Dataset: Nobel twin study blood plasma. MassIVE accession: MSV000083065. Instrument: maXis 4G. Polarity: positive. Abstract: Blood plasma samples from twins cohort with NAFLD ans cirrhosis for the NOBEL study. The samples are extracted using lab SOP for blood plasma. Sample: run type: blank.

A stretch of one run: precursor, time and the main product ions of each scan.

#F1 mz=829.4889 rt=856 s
peak|M/Z|intensity
1|123.0436|62
2|124.0471|47
3|125.0010|60
4|146.9838|70
5|184.0730|999
6|185.0763|81
7|189.1158|54
8|209.0762|88
9|225.0627|52
10|283.1593|64
11|284.0553|49
12|361.1362|52
13|385.1383|50
14|525.1695|49
15|542.9650|48
16|629.5612|52
17|647.5062|56
18|775.5391|66
19|825.5568|152
20|825.6581|69
21|827.6709|52
22|829.4900|693

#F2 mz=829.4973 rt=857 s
peak|M/Z|intensity
1|80.9488|36
2|86.0968|130
3|124.9990|163
4|155.0720|38
5|164.9923|35
6|184.0734|999
7|185.0742|51
8|239.0976|57
9|262.0194|45
10|385.2324|36
11|419.2102|41
12|436.6947|37
13|643.5261|47
14|649.5279|36
15|651.5181|57
16|757.4056|46
17|786.5253|39
18|786.6219|36
19|826.5925|54
20|826.6678|44
21|827.6862|42
22|829.4962|500

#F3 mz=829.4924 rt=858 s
peak|M/Z|intensity
1|80.9442|39
2|101.0710|46
3|115.0797|45
4|125.0010|68
5|146.9822|99
6|153.0440|39
7|167.0642|36
8|177.0932|37
9|184.0726|999
10|185.0748|92
11|225.0779|60
12|281.0461|42
13|371.1569|41
14|415.0067|36
15|478.3383|49
16|528.3298|39
17|651.5341|79
18|696.8439|39
19|825.6595|72
20|826.6770|52
21|827.6484|43
22|829.4901|460

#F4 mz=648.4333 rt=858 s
peak|M/Z|intensity
1|132.0988|83
2|175.0306|83
3|184.9853|85
4|203.1102|117
5|247.1330|90
6|255.1201|81
7|262.2528|83
8|264.2686|999
9|265.1008|92
10|265.2767|121
11|282.2782|121
12|315.1489|127
13|363.1728|102
14|422.7116|106
15|584.3706|108
16|609.5343|81
17|630.6128|159
18|631.6254|111
19|632.6431|363
20|645.5176|92
21|646.6121|83
22|648.4332|284

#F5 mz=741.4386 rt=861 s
peak|M/Z|intensity
1|86.0970|39
2|104.1055|15
3|119.0840|15
4|125.0005|41
5|161.0964|16
6|184.0729|999
7|185.0762|77
8|214.0781|16
9|247.0168|16
10|282.2817|17
11|306.2797|25
12|308.3072|39
13|310.3072|20
14|313.2791|23
15|376.1353|15
16|403.1960|17
17|423.3848|16
18|678.4113|16
19|695.8160|18
20|737.4894|15
21|738.4902|28
22|741.4363|616

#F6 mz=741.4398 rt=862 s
peak|M/Z|intensity
1|80.9450|27
2|86.0968|33
3|87.0997|28
4|95.0806|16
5|123.0443|17
6|125.1243|20
7|137.0578|16
8|163.0301|17
9|169.0830|18
10|179.0414|20
11|184.0728|999
12|185.0756|46
13|227.0868|22
14|290.1037|22
15|427.2986|19
16|462.9584|18
17|480.3427|20
18|695.4323|17
19|696.4427|20
20|738.5139|21
21|739.3868|18
22|741.4386|496

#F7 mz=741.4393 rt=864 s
peak|M/Z|intensity
1|80.9483|26
2|86.0969|93
3|104.1074|19
4|123.1189|18
5|124.9945|38
6|163.0120|19
7|184.0450|30
8|184.0725|999
9|185.0755|95
10|238.1591|22
11|260.0724|17
12|269.8168|18
13|308.3064|18
14|342.7706|18
15|399.2574|20
16|401.1945|23
17|403.1959|27
18|409.1763|21
19|502.2222|23
20|620.3796|18
21|683.3546|23
22|741.4360|719

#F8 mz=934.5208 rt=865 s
peak|M/Z|intensity
1|104.1006|127
2|115.0761|188
3|146.9824|177
4|147.9850|158
5|181.0853|188
6|185.0108|123
7|212.0357|131
8|283.9991|138
9|305.9819|999
10|370.9393|123
11|381.1796|123
12|622.9252|154
13|742.5828|127
14|764.5574|138
15|765.5702|127
16|808.5704|138
17|810.6052|127
18|900.5591|131
19|930.5143|215
20|931.5062|204
21|932.5085|223
22|934.5259|745

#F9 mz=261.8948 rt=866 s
peak|M/Z|intensity
1|80.9434|234
2|115.9667|276
3|124.0877|227
4|138.1029|177
5|138.9776|255
6|150.9566|213
7|152.9816|241
8|158.9694|227
9|162.9795|213
10|164.9746|191
11|172.9910|234
12|184.1094|248
13|184.9895|241
14|210.8820|106
15|213.8988|220
16|220.8708|177
17|230.8797|120
18|235.1419|149
19|243.8839|283
20|246.0919|198
21|260.2014|702
22|261.8966|999

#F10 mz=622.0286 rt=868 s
peak|M/Z|intensity
1|101.0707|39
2|227.9261|71
3|228.9127|35
4|232.9160|40
5|236.2341|77
6|243.9390|57
7|244.9230|38
8|248.9231|44
9|249.9549|32
10|285.9476|38
11|287.9484|44
12|289.9383|44
13|311.9539|46
14|351.9588|37
15|393.9676|54
16|455.9888|36
17|475.9921|52
18|540.0082|150
19|569.2711|36
20|619.3975|63
21|620.4656|41
22|622.0308|999

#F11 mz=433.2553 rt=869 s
peak|M/Z|intensity
1|86.0926|57
2|113.0604|101
3|137.0613|49
4|147.0084|60
5|154.9922|87
6|178.9649|49
7|178.9969|87
8|221.1190|80
9|254.0754|52
10|268.1015|55
11|272.9876|61
12|275.9954|52
13|277.7981|49
14|303.1921|57
15|305.1020|54
16|308.2246|55
17|315.1928|52
18|371.1826|54
19|426.7957|78
20|430.3189|55
21|431.2001|75
22|433.2582|999

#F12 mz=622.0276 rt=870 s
peak|M/Z|intensity
1|189.9575|42
2|210.9229|39
3|212.9155|47
4|226.9212|48
5|236.2379|127
6|237.1400|47
7|243.2446|48
8|251.1252|54
9|266.9258|57
10|267.9381|93
11|285.9510|58
12|289.9456|49
13|331.9489|58
14|353.9514|41
15|433.9550|39
16|451.0179|55
17|457.2008|40
18|477.9836|92
19|605.6239|69
20|619.4020|118
21|620.3882|81
22|622.0330|999

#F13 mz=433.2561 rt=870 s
peak|M/Z|intensity
1|82.0018|96
2|83.0224|104
3|125.0204|127
4|148.0089|124
5|149.0989|99
6|179.0710|124
7|184.0713|254
8|185.1562|104
9|190.9049|121
10|191.0356|110
11|209.9137|104
12|211.0919|195
13|215.0203|102
14|231.1431|99
15|236.0107|99
16|262.0968|110
17|266.8351|99
18|353.0196|113
19|390.9988|113
20|431.2449|220
21|431.3142|144
22|433.2596|999

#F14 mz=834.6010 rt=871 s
peak|M/Z|intensity
1|86.0958|40
2|99.0754|19
3|124.9998|82
4|146.9812|198
5|147.1176|15
6|147.9851|22
7|184.0730|999
8|184.1197|16
9|185.0761|65
10|246.1152|16
11|491.2507|20
12|630.5518|21
13|649.5228|24
14|651.5261|53
15|652.5233|19
16|758.9910|16
17|776.5231|31
18|830.4935|40
19|831.4902|23
20|831.5479|17
21|832.5820|29
22|834.6071|505

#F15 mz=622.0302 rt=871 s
peak|M/Z|intensity
1|123.0836|34
2|179.0642|33
3|190.8977|39
4|227.9202|62
5|264.2723|75
6|270.9742|38
7|271.1191|37
8|274.9392|35
9|282.2786|51
10|291.9357|43
11|307.1526|36
12|319.0127|35
13|331.9516|58
14|353.9842|34
15|391.9738|47
16|477.9746|36
17|539.9974|132
18|541.0245|34
19|604.6064|46
20|619.4146|44
21|620.4187|49
22|622.0288|999

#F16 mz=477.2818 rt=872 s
peak|M/Z|intensity
1|80.9465|138
2|82.9478|38
3|109.0632|27
4|123.0408|40
5|135.1277|30
6|138.9077|43
7|140.8993|31
8|153.0551|27
9|179.0729|30
10|184.8839|29
11|195.0910|32
12|197.0775|27
13|211.0939|35
14|237.1099|29
15|250.8767|28
16|279.0677|28
17|285.1441|33
18|307.1154|29
19|405.2214|38
20|414.3531|36
21|475.3206|70
22|477.2846|999

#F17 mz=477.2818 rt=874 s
peak|M/Z|intensity
1|80.9470|123
2|82.9444|56
3|94.0735|75
4|123.0398|60
5|131.0691|57
6|138.9063|105
7|147.1160|59
8|160.1363|85
9|161.0634|59
10|162.0495|47
11|177.0907|53
12|193.0878|60
13|197.0726|43
14|209.1577|47
15|227.0871|47
16|237.1436|49
17|251.0921|54
18|365.1549|53
19|389.1760|56
20|475.1817|102
21|475.3094|63
22|477.2792|999

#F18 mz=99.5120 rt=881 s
peak|M/Z|intensity
1|76.9328|55
2|77.9978|27
3|78.9982|81
4|79.9970|45
5|83.9973|63
6|84.9437|19
7|88.0034|873
8|89.0008|85
9|89.0473|28
10|93.0011|62
11|96.0112|31
12|97.0091|999
13|97.0573|27
14|98.0063|203

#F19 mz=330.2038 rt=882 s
peak|M/Z|intensity
1|91.0530|118
2|124.0882|571
3|125.0701|83
4|125.0837|64
5|148.0851|94
6|149.0929|57
7|165.1159|182
8|166.1201|79
9|190.0959|80
10|200.8586|52
11|206.8526|61
12|207.0912|53
13|207.1246|999
14|208.1319|90
15|218.8682|53
16|230.1400|169
17|231.1230|54
18|240.2639|111
19|258.8659|128
20|286.8857|105
21|308.8979|78
22|328.1106|134

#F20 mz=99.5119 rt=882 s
peak|M/Z|intensity
1|78.9986|115
2|79.9974|26
3|83.9967|35
4|88.0038|588
5|89.0018|139
6|90.0007|14
7|93.0008|15
8|97.0091|999
9|98.0064|252

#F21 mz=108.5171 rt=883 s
peak|M/Z|intensity
1|78.9983|188
2|83.9966|136
3|84.9461|47
4|88.0034|383
5|89.0024|116
6|97.0096|999
7|97.9529|40
8|98.0106|183
9|98.9590|44
10|102.9532|57
11|105.0165|59
12|106.0139|368
13|107.0133|49

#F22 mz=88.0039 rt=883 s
peak|M/Z|intensity
1|76.9338|163
2|78.9962|579
3|80.9394|62
4|84.0032|274
5|88.0028|999

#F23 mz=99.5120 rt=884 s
peak|M/Z|intensity
1|78.9987|142
2|79.9965|30
3|83.9968|38
4|84.9940|10
5|88.0041|621
6|89.0019|155
7|93.0020|31
8|97.0094|999
9|98.0064|241

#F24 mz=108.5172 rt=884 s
peak|M/Z|intensity
1|75.9478|32
2|77.9963|96
3|78.9995|143
4|79.9405|63
5|80.9301|34
6|87.0051|213
7|88.0047|964
8|89.0098|155
9|89.9525|35
10|92.9471|48
11|93.0017|40
12|96.0104|68
13|97.0097|999
14|98.0118|631
15|98.9604|41
16|99.0046|51
17|105.0145|69
18|105.9315|73
19|105.9456|42
20|106.0147|470
21|106.1398|31
22|107.0169|92

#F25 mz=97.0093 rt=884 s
peak|M/Z|intensity
1|76.9323|98
2|78.0005|178
3|78.9974|176
4|85.0067|246
5|87.0020|76
6|88.0029|334
7|92.9470|68
8|97.0088|999

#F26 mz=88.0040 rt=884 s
peak|M/Z|intensity
1|76.9331|34
2|77.9328|44
3|78.9976|75
4|79.9970|192
5|88.0034|999

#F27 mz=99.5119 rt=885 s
peak|M/Z|intensity
1|78.9991|163
2|79.9971|36
3|83.9965|43
4|88.0040|637
5|89.0019|203
6|93.0020|23
7|97.0091|999
8|98.0071|267

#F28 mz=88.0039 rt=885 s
peak|M/Z|intensity
1|78.0024|53
2|78.9993|145
3|81.9406|53
4|82.9961|75
5|84.0035|64
6|85.0066|66
7|88.0034|999

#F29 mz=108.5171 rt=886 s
peak|M/Z|intensity
1|76.9992|54
2|77.9990|148
3|78.9986|37
4|86.0112|118
5|87.0039|739
6|88.0052|182
7|89.0079|90
8|89.9078|92
9|90.9493|46
10|93.0183|44
11|94.0113|54
12|95.0115|127
13|96.0092|999
14|96.0940|48
15|97.0086|483
16|97.9846|53
17|98.0128|627
18|98.9527|77
19|100.0119|67
20|105.0122|43
21|106.0150|244
22|106.0322|63

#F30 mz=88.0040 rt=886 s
peak|M/Z|intensity
1|74.9955|161
2|77.9979|233
3|78.9981|220
4|86.0071|131
5|88.0027|999

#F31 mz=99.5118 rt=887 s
peak|M/Z|intensity
1|77.9975|23
2|78.9990|171
3|79.9949|28
4|87.0023|156
5|88.0040|494
6|89.0009|69
7|93.0009|22
8|94.0266|14
9|95.9389|12
10|96.0087|160
11|97.0092|999
12|97.0538|12
13|97.0925|14
14|98.0065|257

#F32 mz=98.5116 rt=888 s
peak|M/Z|intensity
1|76.0189|21
2|77.0139|21
3|77.9985|169
4|78.9989|43
5|79.0188|27
6|82.9963|56
7|83.9971|35
8|84.9472|14
9|85.0233|17
10|86.0052|22
11|87.0037|999
12|87.0586|11
13|88.0038|270
14|88.0225|62
15|93.0034|13
16|94.0289|14
17|95.0137|13
18|95.0298|12
19|96.0087|881
20|97.0089|370

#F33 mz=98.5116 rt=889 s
peak|M/Z|intensity
1|76.0164|12
2|77.9985|144
3|78.9991|23
4|79.0181|30
5|82.9958|57
6|85.0227|10
7|86.0054|15
8|87.0041|999
9|88.0044|117
10|88.0236|31
11|90.9490|17
12|95.0126|15
13|96.0089|788
14|97.0098|137

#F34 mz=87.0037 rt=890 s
peak|M/Z|intensity
1|77.0006|215
2|87.0037|999

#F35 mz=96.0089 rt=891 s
peak|M/Z|intensity
1|81.9964|52
2|85.0074|175
3|86.0051|999
4|87.0015|196
5|91.0557|196
6|92.9981|209
7|94.0078|157
8|96.0073|414

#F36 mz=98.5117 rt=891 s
peak|M/Z|intensity
1|77.9980|152
2|78.9983|14
3|82.9966|27
4|86.0063|33
5|87.0037|999
6|88.0031|28
7|90.9470|18
8|95.0118|15
9|96.0092|659
10|97.0092|65

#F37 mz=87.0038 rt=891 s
peak|M/Z|intensity
1|77.9977|177
2|85.4767|131
3|87.0035|999

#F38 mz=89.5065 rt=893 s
peak|M/Z|intensity
1|76.0184|14
2|77.9986|168
3|82.9964|57
4|85.0224|11
5|86.0064|43
6|87.0038|999
7|88.0041|25

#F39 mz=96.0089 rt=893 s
peak|M/Z|intensity
1|77.0033|207
2|77.9990|255
3|86.0052|999
4|87.0037|807
5|96.0090|292

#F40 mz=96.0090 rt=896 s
peak|M/Z|intensity
1|77.0008|118
2|81.9985|182
3|86.0063|999
4|88.0243|122
5|90.0373|102
6|94.0845|37
7|96.0096|228

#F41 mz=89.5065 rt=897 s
peak|M/Z|intensity
1|77.0019|25
2|77.9992|175
3|78.9980|25
4|79.0168|50
5|80.0167|26
6|81.9389|102
7|82.9381|19
8|82.9659|38
9|82.9962|85
10|84.9421|25
11|86.0039|125
12|87.0036|999
13|88.0021|99
